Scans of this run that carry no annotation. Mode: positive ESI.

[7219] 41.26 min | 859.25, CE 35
strong (>30%): 391.21 725.32
medium (5-30%): 429.29 459.35 539.40 553.17 626.26 660.39 669.56 697.24 737.11 816.54 817.30 841.19

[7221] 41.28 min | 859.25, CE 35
strong (>30%): 245.37 251.25 375.93 388.98 391.12 554.14 556.44 653.32 680.08 692.23 706.31 741.43 767.20 842.70

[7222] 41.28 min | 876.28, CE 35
strong (>30%): 570.13
medium (5-30%): 303.08 596.72 626.59 645.00 677.14 696.88 703.06 729.80 814.16 820.07 857.32 858.70 860.40

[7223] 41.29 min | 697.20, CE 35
strong (>30%): 431.20 449.10 473.13 575.15 643.16 661.11 678.62 679.28
medium (5-30%): 345.18 413.16 490.90 557.15 581.12 625.02

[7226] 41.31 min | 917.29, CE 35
strong (>30%): 609.45 628.55 669.36 672.35 831.45 841.71 891.68
medium (5-30%): 545.37 583.29 732.10 842.54 861.90 879.91 894.48

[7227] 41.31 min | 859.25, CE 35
strong (>30%): 313.74 391.33 660.48 689.31 693.74 694.76 709.08 766.46 775.58 820.66 823.90 832.97 841.63 848.54

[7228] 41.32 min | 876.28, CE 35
strong (>30%): 570.26 858.42
medium (5-30%): 303.04 323.48 681.24 697.03 744.60 760.52 795.04 814.67 828.38 830.77 857.42 860.48

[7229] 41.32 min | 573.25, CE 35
strong (>30%): 366.13
medium (5-30%): 205.16 206.98 324.16 351.20 367.16 390.33 408.23 492.20 510.27 528.25
weak (<5%): 369.19 474.14 486.38

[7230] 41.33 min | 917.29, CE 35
strong (>30%): 520.45 624.98 690.58 756.31 770.41 774.87 814.73 857.87 874.46 875.41 880.44 893.20 895.69 900.36

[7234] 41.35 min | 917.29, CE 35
strong (>30%): 628.56 669.14 880.24 881.54
medium (5-30%): 627.54 668.29 708.39 770.31 801.12 842.51 843.70 892.41 898.55 899.59

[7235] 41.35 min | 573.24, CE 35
strong (>30%): 366.15
medium (5-30%): 205.12 207.07 324.23 351.19 367.19 369.18 390.31 408.23 474.34 492.24 510.32 528.16 555.27

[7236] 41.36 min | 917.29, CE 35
strong (>30%): 663.22 669.16 736.45 750.52 756.35 793.07 812.95 839.07 843.86 867.50 874.41 892.29 899.48 900.19

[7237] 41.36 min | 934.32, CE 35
strong (>30%): 560.64 655.53 721.43 774.98 822.73 884.75 890.54 897.55 902.84 907.42 915.57
medium (5-30%): 469.36 758.98 916.46

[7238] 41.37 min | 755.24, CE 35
strong (>30%): 413.00 431.20 449.01 574.27 615.15 701.09 719.20 736.45 737.18
medium (5-30%): 473.05 592.22 593.23 683.29 708.04

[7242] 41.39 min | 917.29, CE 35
strong (>30%): 596.56 670.44 770.07 810.83 843.30 880.61 881.30
medium (5-30%): 709.08 747.87 765.30 782.47 840.85 877.40 891.45

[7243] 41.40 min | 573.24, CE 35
strong (>30%): 366.15
medium (5-30%): 205.11 207.04 324.16 351.16 367.22 390.20 408.29 492.30 510.24 528.25
weak (<5%): 348.27 396.14 555.00

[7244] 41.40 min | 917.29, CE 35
strong (>30%): 448.24 545.41 711.12 745.01 759.57 790.60 835.51 845.02 880.20 881.48 889.06 893.43 899.51 901.12

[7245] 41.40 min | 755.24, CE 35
strong (>30%): 431.14 449.13 473.24 592.22 615.15 701.12 719.18 736.97
medium (5-30%): 413.05 455.18 490.88 557.13 574.17 683.26

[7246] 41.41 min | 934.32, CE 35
strong (>30%): 721.40 722.59 771.17 814.53 852.13 902.52 916.43
medium (5-30%): 416.30 547.25 662.59 788.29 888.49 912.52 915.40

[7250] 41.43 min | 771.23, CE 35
strong (>30%): 317.13 625.15
medium (5-30%): 463.13 479.08 609.05
weak (<5%): 302.04 359.24 427.16 445.19 505.22 589.14 607.16 651.04 753.17

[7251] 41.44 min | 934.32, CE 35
strong (>30%): 721.18 796.36 814.14 890.21 915.40 916.63
medium (5-30%): 534.42 600.43 699.26 701.21 754.10 795.15 828.44 926.21

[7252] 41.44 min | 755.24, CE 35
strong (>30%): 413.19 431.06 449.07 473.21 574.23 615.09 657.18 701.05 718.92 736.14 737.18
medium (5-30%): 491.06 592.30 683.23

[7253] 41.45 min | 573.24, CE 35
strong (>30%): 207.02 366.16 367.15
medium (5-30%): 175.09 205.03 324.18 351.17 390.20 408.12 510.31 528.16
weak (<5%): 348.12 474.30 529.26

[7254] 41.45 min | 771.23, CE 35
strong (>30%): 317.14 318.13 614.21 615.34 632.25 650.32 651.36 668.27 669.31
medium (5-30%): 304.21 319.01 627.10 754.61 755.29

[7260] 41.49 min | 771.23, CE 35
strong (>30%): 317.10
medium (5-30%): 463.14 479.18 609.02 625.03
weak (<5%): 302.15 359.26 427.17 445.20 505.35 571.14 589.10 607.11 752.98

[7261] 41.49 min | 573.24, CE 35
strong (>30%): 366.17 367.21
medium (5-30%): 186.03 205.07 207.02 324.14 325.20 351.23 390.28 408.25 492.31 510.29 528.24 529.28

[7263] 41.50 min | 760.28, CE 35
strong (>30%): 421.13 452.18 742.39
medium (5-30%): 271.07 315.09 434.25 565.22 596.24 598.31 614.29
weak (<5%): 284.19 317.07 583.10 724.25

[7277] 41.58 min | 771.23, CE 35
strong (>30%): 317.11
medium (5-30%): 359.18 463.08 479.10 625.10
weak (<5%): 285.05 302.13 445.21 487.30 505.04 589.09 607.10 608.82 752.40

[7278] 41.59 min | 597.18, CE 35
strong (>30%): 332.23 334.09 580.36
medium (5-30%): 290.14 298.16 316.22 350.34 434.35 435.40 436.20 451.78 485.29 499.05 579.56

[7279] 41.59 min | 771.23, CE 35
strong (>30%): 317.11
medium (5-30%): 318.09 463.14 464.13 479.02 609.09 610.05 624.94 625.63 668.03 731.84 752.87 757.67 758.45

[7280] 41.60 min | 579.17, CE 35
strong (>30%): 273.04 543.16 561.04
medium (5-30%): 194.95 315.17 339.07 381.07 399.08 417.23 525.13
weak (<5%): 297.13 423.06 433.20 441.14

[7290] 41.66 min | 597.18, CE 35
strong (>30%): 289.08 290.18 418.15 434.21 435.33 436.18 451.98 562.19 579.93
medium (5-30%): 331.09 433.20 451.02 476.08 544.31

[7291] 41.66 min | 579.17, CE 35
strong (>30%): 273.06 543.05 561.06
medium (5-30%): 195.05 315.09 381.14 399.18 441.07 525.06
weak (<5%): 297.13 339.16 417.21 423.10 433.21

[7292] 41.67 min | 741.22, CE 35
strong (>30%): 723.27
medium (5-30%): 417.10 431.15 432.21 579.01 585.24 593.31 594.17 595.26 645.00 687.06 702.38 704.99 722.52

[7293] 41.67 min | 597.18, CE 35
strong (>30%): 435.19 437.21 452.94 476.79 563.08 580.69 581.44
medium (5-30%): 291.00 332.41 334.26 351.39 401.15 419.03 452.10

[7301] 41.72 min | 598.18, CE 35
strong (>30%): 289.14 434.11 435.08 436.19 452.07
medium (5-30%): 290.10 332.10 400.10 433.21 450.88 476.02 482.34 562.08 580.16

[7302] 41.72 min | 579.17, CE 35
strong (>30%): 273.16 543.10 561.11
medium (5-30%): 315.11 339.15 381.24 441.02 525.16
weak (<5%): 195.02 297.03 399.15 417.14 423.13 435.28

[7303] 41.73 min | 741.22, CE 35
strong (>30%): 723.15
medium (5-30%): 287.09 381.20 417.15 594.23 595.19 602.76 627.13 645.09 669.24 686.99 704.96 722.48 732.15

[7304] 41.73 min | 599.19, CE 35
strong (>30%): 434.44 435.22 437.03 453.00 563.09
medium (5-30%): 290.17 291.09 417.15 418.19 419.22 432.95 477.16 537.00 581.10

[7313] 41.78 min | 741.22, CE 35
strong (>30%): 723.05
medium (5-30%): 417.22 459.14 578.28 644.99 687.00 705.20 711.67 722.44 732.17
weak (<5%): 381.26 595.15 671.14 704.54

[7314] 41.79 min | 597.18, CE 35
strong (>30%): 289.23 290.18 434.96 436.29 437.22 453.07 563.07 581.16
medium (5-30%): 418.29 419.21 452.16 476.97 543.06 589.98

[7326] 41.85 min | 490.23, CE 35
strong (>30%): 247.19 265.16 357.13 387.29 429.32
medium (5-30%): 189.09 204.02 244.26 315.30 320.28 328.18 428.59 446.56 473.37

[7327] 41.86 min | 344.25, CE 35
strong (>30%): 212.96
medium (5-30%): 185.04
weak (<5%): 326.09

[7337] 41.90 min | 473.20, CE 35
strong (>30%): 225.13 429.31 455.25
medium (5-30%): 148.93 189.12 207.09 230.84 287.19 311.16 359.26 437.01 454.58 464.28
weak (<5%): 384.34

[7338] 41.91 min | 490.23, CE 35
strong (>30%): 265.19 320.23 357.08 429.28 472.12
medium (5-30%): 244.10 247.11 283.15 312.24 328.30 339.52 375.24 418.44 473.09

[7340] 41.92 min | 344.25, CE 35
strong (>30%): 213.00
medium (5-30%): 185.02
weak (<5%): 231.23 326.03

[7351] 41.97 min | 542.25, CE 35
strong (>30%): 377.22 395.22 413.21 524.25
medium (5-30%): 217.18 378.24 449.30 467.34
weak (<5%): 249.20 293.21 310.29 396.20 506.22 525.24

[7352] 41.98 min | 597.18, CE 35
strong (>30%): 563.11 581.17
medium (5-30%): 461.13 479.11 485.27 515.19 527.10 545.17
weak (<5%): 419.17 431.28 436.12 437.19 443.07 509.30

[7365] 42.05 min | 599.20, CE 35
strong (>30%): 563.14 581.10
medium (5-30%): 461.10 479.10 485.14 527.24 545.16
weak (<5%): 419.17 431.15 437.11 443.24 514.61 515.22

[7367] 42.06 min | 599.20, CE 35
strong (>30%): 564.10 582.01
medium (5-30%): 462.20 468.17 480.18 485.27 486.32 513.15 517.39 528.12 546.20
weak (<5%): 450.26 469.39 479.11

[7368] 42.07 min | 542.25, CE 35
strong (>30%): 377.26 395.21 413.21 524.24
medium (5-30%): 217.19 378.18 449.31 467.28
weak (<5%): 249.12 293.26 310.24 396.21 506.23 525.25

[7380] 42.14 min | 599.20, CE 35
strong (>30%): 563.17 581.07
medium (5-30%): 461.11 479.14 485.17 527.12 545.14
weak (<5%): 419.22 431.13 437.19 443.10 515.14

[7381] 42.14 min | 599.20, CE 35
strong (>30%): 563.63 564.31 581.37 582.10
medium (5-30%): 450.35 462.20 468.41 480.22 485.23 486.24 513.18 517.45 528.22 546.17

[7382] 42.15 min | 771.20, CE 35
strong (>30%): 303.13 609.18
medium (5-30%): 413.13 433.43 608.42 652.42 699.29 717.20 727.60 735.37 738.00 752.76 753.47
weak (<5%): 662.94

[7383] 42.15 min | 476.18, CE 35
strong (>30%): 193.13
medium (5-30%): 160.99 284.01 313.40 314.43 387.27 389.22 390.01 423.16 432.24 454.80 457.34 458.19 459.28

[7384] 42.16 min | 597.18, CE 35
strong (>30%): 289.17 433.21 435.11 450.95 481.33
medium (5-30%): 331.10 355.07 399.14 415.37 417.03 482.39 531.25 578.47 579.32

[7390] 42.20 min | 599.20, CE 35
strong (>30%): 564.22 582.13
medium (5-30%): 462.18 468.32 479.99 486.19 516.12 528.23 546.20 563.20 581.44 590.71
weak (<5%): 350.17 513.33

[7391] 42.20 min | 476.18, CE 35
strong (>30%): 193.07
medium (5-30%): 160.98 167.11 187.12 278.25 313.36 369.21 387.11 401.77 419.28 432.36 441.17 457.28 458.20

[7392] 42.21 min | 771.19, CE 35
strong (>30%): 303.14 609.22 753.07
medium (5-30%): 345.27 450.85 483.59 512.30 518.30 591.20 607.55 608.37 652.36 666.98 752.38

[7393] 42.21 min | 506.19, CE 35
strong (>30%): 338.95 362.97 380.99
medium (5-30%): 211.09 213.02 231.02 273.02 321.08 327.10 338.32 344.40 345.10 374.02 488.56

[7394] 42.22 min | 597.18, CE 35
strong (>30%): 289.13 433.02 435.07 451.10 561.20 578.48 579.33
medium (5-30%): 331.32 417.13 480.83 481.60 482.30 525.04 543.29

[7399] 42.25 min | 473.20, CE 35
strong (>30%): 225.05 427.20 429.23 454.61 455.35
medium (5-30%): 206.98 245.11 311.22 341.32 342.17 369.23 411.18 413.84 464.49

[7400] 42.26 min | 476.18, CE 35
strong (>30%): 193.04
medium (5-30%): 160.97 263.04 284.19 290.85 313.32 314.15 387.26 413.29 414.35 439.50 457.47 458.30 460.55

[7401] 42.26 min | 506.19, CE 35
strong (>30%): 338.89 363.06 380.93
medium (5-30%): 231.04 241.05 249.02 273.09 321.01 327.03 344.80 359.25 374.16 392.35 488.46

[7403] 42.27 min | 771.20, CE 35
strong (>30%): 303.08 752.95
medium (5-30%): 301.26 316.93 318.23 518.20 591.17 608.64 609.45 695.67 727.98 735.12 739.86 761.89

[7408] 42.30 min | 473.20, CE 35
strong (>30%): 225.05 311.23 342.20 369.37 427.14 429.30 455.22
medium (5-30%): 214.23 228.69 229.30 341.15 411.31 413.08 454.49

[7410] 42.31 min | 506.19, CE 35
strong (>30%): 338.94 363.05 380.89
medium (5-30%): 230.84 273.09 320.97 326.99 344.39 345.04 374.12 392.33 488.48
weak (<5%): 212.90 359.26

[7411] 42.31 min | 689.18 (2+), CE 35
strong (>30%): 527.46 535.15 644.56 645.28 671.19
medium (5-30%): 423.00 485.39 526.38 570.37 585.37 615.52 655.10 763.12 1230.74

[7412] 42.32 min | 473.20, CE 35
strong (>30%): 207.99 245.15 324.06 342.29 399.13 427.59 428.34 455.28 456.21 457.37
medium (5-30%): 260.16 286.02 369.50 430.18

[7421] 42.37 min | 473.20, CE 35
strong (>30%): 286.15 312.08 399.23 428.54 430.24 437.85 455.55 456.25 457.40
medium (5-30%): 225.18 369.20 395.47 433.79 446.28

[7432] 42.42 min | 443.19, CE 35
strong (>30%): 262.97 328.19 385.25 391.87 399.22 425.28 433.96
medium (5-30%): 234.16 251.28 310.14 323.47 340.63 357.22 372.45

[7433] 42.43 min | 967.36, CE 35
strong (>30%): 283.99 412.30 466.17 565.46 647.03 651.52 690.08 760.73 806.41 815.88 848.63 913.55 936.28 949.45

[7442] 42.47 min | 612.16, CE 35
strong (>30%): 303.09 304.15 466.05
medium (5-30%): 464.97
weak (<5%): 346.09 448.15 449.96 490.05 576.12 598.10

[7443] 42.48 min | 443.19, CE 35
strong (>30%): 262.98 281.28 328.26 407.41 424.75
medium (5-30%): 229.18 288.26 326.19 327.31 341.44 357.06 375.01 379.44 409.45

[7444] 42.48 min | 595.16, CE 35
strong (>30%): 449.09
medium (5-30%): 287.05
weak (<5%): 577.37

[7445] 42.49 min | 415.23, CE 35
strong (>30%): 235.10 253.12 325.05 333.78
medium (5-30%): 177.14 245.08 284.03 303.12 325.73 342.15 397.26 406.20
weak (<5%): 231.21 300.13

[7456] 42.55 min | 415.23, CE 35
strong (>30%): 235.10 253.12
medium (5-30%): 177.12 325.10 397.19
weak (<5%): 217.19 245.17 284.06 300.05 325.70 333.82

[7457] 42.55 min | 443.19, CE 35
strong (>30%): 233.14 317.08 357.10 370.10 399.14 424.76 425.47
medium (5-30%): 217.03 239.20 257.31 281.12 328.46 337.46 368.90

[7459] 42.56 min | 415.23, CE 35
strong (>30%): 236.22 253.09 254.22 325.45 398.18
medium (5-30%): 217.40 235.15 245.26 284.09 326.16 334.13 370.38 406.73
weak (<5%): 301.10

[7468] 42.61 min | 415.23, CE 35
strong (>30%): 235.08 253.17
medium (5-30%): 177.07 217.18 397.19
weak (<5%): 245.14 284.01 300.13 325.25

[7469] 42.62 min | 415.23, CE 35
strong (>30%): 235.12 236.07 253.12 254.23 398.22
medium (5-30%): 217.25 218.22 245.28 301.13 325.48 326.34 333.83 397.62
weak (<5%): 342.68

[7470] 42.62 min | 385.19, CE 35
strong (>30%): 223.08 367.26
medium (5-30%): 177.95 264.79 277.10 283.05 294.75 303.82 311.36 325.10 338.90 357.06 363.54 366.60

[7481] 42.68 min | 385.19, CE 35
strong (>30%): 223.06
medium (5-30%): 136.92 367.09
weak (<5%): 178.05 245.18 300.16 322.01 324.46 327.27 335.60 340.14 349.06 363.78 373.88

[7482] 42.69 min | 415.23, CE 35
strong (>30%): 235.10 236.16 253.05 254.21 398.11
medium (5-30%): 161.08 177.93 300.99 325.64 371.16 392.90
weak (<5%): 218.28 246.15 258.32

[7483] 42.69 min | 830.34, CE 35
strong (>30%): 471.24
medium (5-30%): 313.08 425.40 458.72 604.15 694.89 696.41 706.47 740.56 773.07 778.95 811.40 812.51 819.58

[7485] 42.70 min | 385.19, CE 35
strong (>30%): 176.97 223.06 224.17 368.24
medium (5-30%): 312.22 313.18 326.12 328.92 341.34 345.01 350.21 355.07 358.21 379.24

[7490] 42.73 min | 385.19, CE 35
strong (>30%): 223.11
medium (5-30%): 367.06
weak (<5%): 137.03 178.01 193.07 204.88 265.14 283.03 295.11 349.12 357.15 360.15 369.92 376.05

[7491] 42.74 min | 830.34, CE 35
strong (>30%): 471.29
medium (5-30%): 342.76 385.36 425.17 604.49 632.29 633.03 649.70 734.50 735.13 740.90 744.52 746.74 797.35

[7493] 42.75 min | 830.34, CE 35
strong (>30%): 471.26 677.56 698.38 741.38
medium (5-30%): 375.32 472.33 581.13 686.60 692.29 699.29 740.38 748.30 808.22 809.01

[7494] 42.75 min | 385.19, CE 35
strong (>30%): 177.04 223.05 224.09 368.10
medium (5-30%): 137.05 278.19 305.18 325.95 350.25 352.74 358.32 366.11 368.91 376.48

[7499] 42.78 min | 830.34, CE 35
strong (>30%): 425.34 471.28
medium (5-30%): 427.38 453.19 485.16 632.27 680.64 712.36 740.34 785.64 793.67 811.28 812.27 813.25

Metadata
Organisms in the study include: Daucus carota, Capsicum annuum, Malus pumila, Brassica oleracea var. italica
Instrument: LTQ-FT (Thermo Fisher Scientific)
Sample: isolate: KDRI2022_SE62_KP010; tissue: peeled fruit; organism: Citrus unshiu
Study: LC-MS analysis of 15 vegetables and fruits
